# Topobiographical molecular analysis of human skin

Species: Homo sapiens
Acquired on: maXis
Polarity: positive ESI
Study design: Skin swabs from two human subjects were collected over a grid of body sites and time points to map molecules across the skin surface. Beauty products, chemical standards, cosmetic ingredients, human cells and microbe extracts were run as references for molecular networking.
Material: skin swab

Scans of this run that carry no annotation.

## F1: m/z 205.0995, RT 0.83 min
strong (>30%): 188.071 146.061
medium (5-30%): 189.076 188.127 187.093 171.103 170.118 170.065 169.086 163.944 162.075 159.091 157.948 145.076 143.072 142.068 139.078 132.082 130.065 124.072 123.080 118.944 118.064 117.059 115.055 104.055 103.079
weak (<5%): 171.065 162.113 162.004 161.928 140.105 132.103 128.051 97.993 91.059

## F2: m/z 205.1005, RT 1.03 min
strong (>30%): 188.071 146.060
medium (5-30%): 189.073 159.092 144.079 118.065 117.058 115.054
weak (<5%): 190.077 170.058 147.063 143.073 142.067 132.081 130.067 116.057

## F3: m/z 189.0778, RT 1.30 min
strong (>30%): 146.059 118.064
medium (5-30%): 177.042 170.060 164.083 153.098 149.966 147.061 145.925 144.081 144.024 143.072 142.064 141.057 139.978 136.958 132.104 119.065 117.056 115.054 107.058 105.968 102.051 91.053 89.040
weak (<5%): 159.971 145.078 144.055 115.971

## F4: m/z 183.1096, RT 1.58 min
strong (>30%): 165.089 161.049 158.984 146.976 143.110 114.962 99.971 97.970
medium (5-30%): 181.085 180.015 162.006 159.971 149.057 147.082 141.958 135.117 131.974 125.990 123.047 121.065 113.961 110.105 98.970

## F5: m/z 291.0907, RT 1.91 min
strong (>30%): 139.039 123.044
medium (5-30%): 289.117 274.086 268.906 253.143 250.082 249.076 234.078 225.045 221.078 214.061 209.009 208.062 207.064 205.096 190.061 189.055 188.073 181.048 179.069 169.049 168.067 167.030 165.054 163.033 161.059 155.068 147.043 137.062 136.082 129.066 124.049 115.054 111.046 105.037

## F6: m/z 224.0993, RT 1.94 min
strong (>30%): 222.078 209.013 207.097 205.090 192.036 184.927 162.001 159.971 158.085 154.064 144.997 144.036 141.961 139.041 137.132 137.093 123.080 123.044 107.085

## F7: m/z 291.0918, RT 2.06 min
strong (>30%): 139.039 123.044
medium (5-30%): 273.075 250.079 233.069 207.065 169.052 165.054 148.046 147.045 140.042 124.048 119.047 111.044
weak (<5%): 251.078 250.037 249.076 245.079 243.149 239.120 228.079 208.069 205.081 204.009 189.050 181.053 163.041 161.059 153.056 152.041 151.037 143.047 141.041 121.030 105.058 95.048

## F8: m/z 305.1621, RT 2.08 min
strong (>30%): 137.060
medium (5-30%): 302.068 289.175 288.141 287.109 285.119 274.112 273.112 271.079 265.008 264.171 259.077 255.054 249.073 248.034 247.137 245.110 240.075 231.173 221.075 203.037 181.102 181.067 177.050 168.183 166.088 165.072 148.056 138.061 122.039 118.038 113.056 94.042

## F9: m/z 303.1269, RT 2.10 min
strong (>30%): 137.060
medium (5-30%): 301.165 273.113 253.086 181.019 152.068 138.064 122.036 95.042 94.041
weak (<5%): 285.275 285.082 270.098 255.045 244.177 244.146 241.084 197.056 196.091 188.062 181.053 169.066 167.068 153.061 151.078 151.049 148.046 147.045 145.062 139.111 139.060 136.073 124.085 123.040 118.039 93.858

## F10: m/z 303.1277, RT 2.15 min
strong (>30%): 137.059
medium (5-30%): 241.085 138.063 122.037
weak (<5%): 273.114 271.095 240.159 226.063 222.090 209.057 181.062 161.064 152.064 151.035 123.046 113.060 94.042

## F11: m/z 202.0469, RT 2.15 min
strong (>30%): 202.043
medium (5-30%): 175.033 131.061 104.048
weak (<5%): 188.049 187.134 183.101 176.031 168.054 167.068 158.118 158.073 153.827 151.080 144.003 143.055 140.102 134.005 132.066 109.096 93.050 92.042

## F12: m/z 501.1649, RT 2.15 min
strong (>30%): 501.158
medium (5-30%): 417.128 241.136 187.079 137.060
weak (<5%): 499.199 486.199 484.246 443.289 441.288 439.756 435.257 433.404 353.127 349.114 348.075 316.107 311.024 283.147 265.150 212.988 193.057 186.088 121.065 98.984

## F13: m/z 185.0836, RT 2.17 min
strong (>30%): 185.081 154.061 153.055
medium (5-30%): 181.948 171.059 170.058 169.089 165.090 157.074 155.068 155.033 145.924 141.960 141.093 139.041 128.097 125.060 123.080 123.045 121.030 117.959 114.973 110.036 100.974 99.041 96.012
weak (<5%): 183.094 172.070 155.112 151.080 138.030 137.102 127.039 109.027 107.011 95.012

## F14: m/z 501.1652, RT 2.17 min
strong (>30%): 501.158
medium (5-30%): 499.142 477.492 469.687 443.290 432.122 416.187 385.140 379.070 351.138 337.208 321.172 303.119 299.145 297.132 290.173 267.110 249.076 244.995 241.105 238.209 230.107 229.053 206.076 205.132 195.121 186.960 185.076 181.043 176.078 170.096 151.041 137.059 129.023 108.085
weak (<5%): 203.066

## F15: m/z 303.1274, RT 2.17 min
strong (>30%): 137.059
medium (5-30%): 303.129 284.142 272.103 241.090 223.131 198.073 197.072 175.043 173.125 173.062 169.069 154.062 148.111 143.114 139.059 138.063 138.031 134.166 133.028 132.101 129.107 122.037 115.054 105.064 95.046 94.043
weak (<5%): 280.927 262.139 243.103 240.994 181.062 155.050 149.059 137.852 137.030

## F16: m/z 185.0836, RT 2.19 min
strong (>30%): 185.081 154.060 153.055
medium (5-30%): 183.098 170.057 167.103 155.067 152.931 151.079 149.059 141.090 136.951 125.060 123.044 111.044 110.038 99.081 96.965
weak (<5%): 169.084 163.114 157.084 155.092 147.077 139.036 138.032 135.943 135.077 127.039 126.064 123.081 122.036 113.964 105.934 103.936 100.073 97.968

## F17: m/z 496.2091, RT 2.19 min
strong (>30%): 185.082
medium (5-30%): 494.183 494.077 493.463 457.233 427.050 422.154 365.221 348.134 347.133 341.012 337.120 324.157 319.064 317.125 312.059 311.189 311.108 299.109 281.102 275.017 268.082 263.095 251.127 247.122 223.094 211.095 186.083 177.047 170.056 154.059 153.053 133.051 125.060 111.042 102.053

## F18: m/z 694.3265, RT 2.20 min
strong (>30%): 694.317
medium (5-30%): 689.318 688.813 680.795 675.321 674.798 669.510 641.978 600.259 595.874 560.236 554.156 550.754 536.246 529.885 526.758 512.250 511.000 475.712 446.238 440.724 353.160 347.140 345.033 344.173 331.164 250.115 243.122 186.080 185.084 183.109 177.088 137.062 130.078 110.077

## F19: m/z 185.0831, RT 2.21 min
strong (>30%): 185.080 154.062 153.054 125.059 123.081
medium (5-30%): 183.138 183.091 170.055 169.086 167.111 156.064 155.065 151.075 149.098 145.935 143.105 141.090 139.039 138.029 137.102 134.030 133.065 132.085 127.077 127.039 126.065 123.011 121.067 110.032 109.999 109.027 98.966 97.967 95.086 95.013 76.990

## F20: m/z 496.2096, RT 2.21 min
strong (>30%): 281.102 227.091 185.080
medium (5-30%): 380.124 375.714 348.135 347.134 333.070 317.120 299.112 296.123 295.104 280.132 267.119 266.006 263.093 259.078 251.092 211.248 209.080 204.984 197.081 194.057 186.081 170.057 155.033 154.065 153.055 149.022 140.084 133.048 126.064 125.064 120.087 110.037 96.016

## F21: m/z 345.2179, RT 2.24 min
strong (>30%): 185.081
medium (5-30%): 345.217 328.186 327.203 282.180 251.099 246.146 229.120 215.102 214.118 186.082 163.076 154.063 153.053 139.039 127.038 125.060 111.043 110.038
weak (<5%): 302.094 283.173 274.072 247.072 237.096 186.115 181.060 170.055 168.062 165.080 142.100 126.066 123.013 121.065 110.060 105.036 97.027

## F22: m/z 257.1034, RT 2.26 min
strong (>30%): 257.101
medium (5-30%): 241.037 239.047 229.062 223.053 219.108 215.092 213.212 195.065 192.048 185.082 182.050 181.081 173.162 165.118 165.089 159.114 159.074 151.088 137.059 133.066 123.115 122.038 117.097 107.084 102.089 97.065
weak (<5%): 255.117 221.112 199.090 182.091 149.131 134.074 129.037 111.119 105.068

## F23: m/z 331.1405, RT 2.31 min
strong (>30%): 228.157 213.157 149.061 137.080 136.076 107.050 105.035
medium (5-30%): 329.100 313.078 294.128 283.114 281.168 279.168 266.934 261.113 243.144 240.189 229.168 226.033 216.096 201.123 201.095 186.099 185.163 181.134 166.089 163.066 158.113 148.044 139.114 139.036 133.061 119.085 117.048 113.060 96.049

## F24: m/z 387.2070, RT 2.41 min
strong (>30%): 371.229 207.138 133.086
medium (5-30%): 374.863 372.231 327.198 309.200 295.084 283.174 268.144 226.156 223.145 221.134 209.150 208.142 192.067 189.127 177.112 177.053 164.112 163.110 161.133 149.099 149.022 147.124 139.078 136.061 134.090 131.070 123.081 113.061 95.087
weak (<5%): 243.110 225.149 151.078 127.080

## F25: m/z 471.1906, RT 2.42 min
strong (>30%): 471.185
medium (5-30%): 469.246 469.169 468.241 452.175 439.498 418.230 417.137 415.223 409.671 384.918 306.110 301.032 284.156 283.150 283.111 281.138 279.051 257.116 246.054 209.084 199.146 196.019 191.066 146.040 145.011 117.031
weak (<5%): 360.158 136.075

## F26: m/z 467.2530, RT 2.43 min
strong (>30%): 467.249
medium (5-30%): 465.169 452.175 446.125 444.262 442.245 433.243 427.983 408.191 394.119 384.201 381.652 361.088 288.154 286.130 285.051 283.150 282.132 281.137 261.090 254.118 243.087 231.022 225.105 225.080 223.090 214.127 213.108 167.068 163.038 147.078 140.046 139.088 109.027
weak (<5%): 209.085 181.082

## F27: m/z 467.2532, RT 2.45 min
strong (>30%): 467.248
medium (5-30%): 465.178 449.478 446.251 414.214 405.725 396.111 384.119 374.709 368.130 347.071 339.201 313.184 305.095 295.114 293.110 281.141 279.084 277.109 268.088 265.154 263.154 239.964 211.104 201.120 186.099 152.069 138.063 92.058

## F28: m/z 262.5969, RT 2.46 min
strong (>30%): 260.085 251.087 247.133 207.102 147.080 111.045 107.085
medium (5-30%): 258.100 242.079 230.065 227.078 217.120 213.038 200.999 199.062 196.096 193.089 191.035 189.092 187.110 175.074 173.136 167.107 159.112 158.074 155.087 145.069 144.096 133.068 130.080 129.068 126.102 120.085 117.068 112.090 98.977

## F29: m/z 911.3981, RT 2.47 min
strong (>30%): 467.189
medium (5-30%): 866.047 820.266 579.175 469.200 468.193 449.177 445.205 339.117 248.135
weak (<5%): 714.737 690.355 687.281 686.833 685.781 675.088 499.182 450.186 365.172 357.094 321.100 316.235 311.175 297.147 267.152 265.144 249.022 248.063 232.039 223.027 217.146 216.031 209.038 199.112 193.107 117.095

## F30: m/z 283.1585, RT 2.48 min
strong (>30%): 281.137 251.090
medium (5-30%): 275.087 267.165 266.249 265.142 260.105 260.050 259.160 251.195 247.137 243.057 242.091 236.081 233.119 229.131 229.041 227.075 220.012 217.120 211.112 210.000 207.093 205.155 198.003 195.093 187.166 178.059 165.128 160.998 157.102 147.075 128.115 123.117 123.082 103.076

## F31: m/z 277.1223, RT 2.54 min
strong (>30%): 231.114 166.086 120.081
medium (5-30%): 277.120 260.160 260.119 259.109 257.246 237.115 225.122 223.130 217.167 212.021 211.127 209.006 207.105 203.944 197.095 197.053 193.060 186.087 183.103 181.129 167.090 160.038 158.966 150.073 149.059 141.052 132.106 132.053 127.073 121.087 109.102 105.058 97.027

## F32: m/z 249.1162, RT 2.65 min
strong (>30%): 249.113
medium (5-30%): 187.075 161.094 159.080
weak (<5%): 234.090 233.114 231.101 221.116 219.103 218.095 217.083 216.078 215.129 206.094 204.080 199.075 189.089 188.077 174.063 173.060 171.079 169.064 160.052 157.065 153.069 144.057 143.089 142.075 141.089 141.069 129.069 128.062 117.069 116.064 115.054 114.045

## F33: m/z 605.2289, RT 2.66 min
strong (>30%): 603.215 602.722 602.211 584.220 579.540 542.711 528.572 478.179 475.227 399.159 365.133 268.127 267.158 267.123 265.141 252.130 250.122 249.113 229.071 181.052 91.055
medium (5-30%): 602.560 590.508 521.175 477.149 436.693 270.127 254.093 201.089 192.069 187.071 184.024 172.080 161.099 151.041 131.966

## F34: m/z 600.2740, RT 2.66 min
strong (>30%): 267.123 249.113
medium (5-30%): 268.126 251.124 250.116 231.102 204.078 187.075 131.086
weak (<5%): 521.679 443.227 353.193 269.134 252.133 233.114 221.120 221.078 219.100 216.080 203.078 199.075 189.095 175.078 171.080 170.074 161.094 159.083 158.079 157.061 144.051 133.048 129.070

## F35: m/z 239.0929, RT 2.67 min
strong (>30%): 239.090
medium (5-30%): 219.102 189.091
weak (<5%): 237.093 220.094 217.079 216.046 212.087 207.103 201.090 199.098 192.111 191.109 178.059 175.116 174.069 160.051 158.075 155.061 145.064 133.067 130.041 129.105 129.068 128.060 123.117 119.046 116.060 115.054 111.086 111.042 107.085 105.069 103.054

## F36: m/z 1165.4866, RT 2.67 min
strong (>30%): 267.122 249.113
medium (5-30%): 421.190 269.126 268.126 251.121 250.115
weak (<5%): 1157.765 1089.358 894.311 893.808 872.818 842.386 826.015 770.702 750.743 747.228 653.078 579.119 524.184 505.152 444.094 429.172 417.133 411.170 403.150 375.055 315.157 287.076 249.801 244.031 237.119 222.113 181.089 132.058 123.046

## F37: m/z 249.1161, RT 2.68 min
strong (>30%): 249.112
medium (5-30%): 204.077 187.078 144.059 141.071 128.060 115.054
weak (<5%): 232.105 225.107 221.116 219.093 218.089 217.087 212.090 189.092 173.059 171.083 171.044 170.070 169.071 165.047 161.100 160.081 160.046 159.078 158.073 141.091 131.086 131.051 129.068 127.055 121.102 117.074 116.063 103.056 102.049

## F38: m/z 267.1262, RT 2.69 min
strong (>30%): 250.115 249.113
medium (5-30%): 265.145 265.108 236.078 231.103 229.092 219.100 218.105 213.128 213.090 205.077 200.073 190.058 189.057 187.077 184.078 178.062 171.121 170.073 160.104 160.061 159.079 154.045 153.088 146.050 143.047 141.071 130.039 129.070 128.062 127.077 123.079 116.060 115.054 107.050

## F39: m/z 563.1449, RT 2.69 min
strong (>30%): 563.138 561.334 560.328 544.301 543.301 259.048
medium (5-30%): 545.295 544.250 511.768 483.533 450.232 437.245 403.185 377.129 376.226 365.085 355.117 351.176 351.130 337.102 323.106 320.922 305.158 261.128 229.035 217.102 199.062 181.049 171.145 163.073 161.056 143.045 137.069 123.097

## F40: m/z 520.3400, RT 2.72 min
strong (>30%): 504.311 503.307
medium (5-30%): 505.303 460.269 371.234 309.192 281.135 277.104 267.161 265.164 221.141 219.103 177.114 175.096 133.086
weak (<5%): 517.206 511.274 507.516 498.498 485.289 459.280 399.227 353.837 351.690 347.126 342.232 327.200 311.680 251.123 239.090 179.130 178.128 176.015 163.063 143.119 134.091
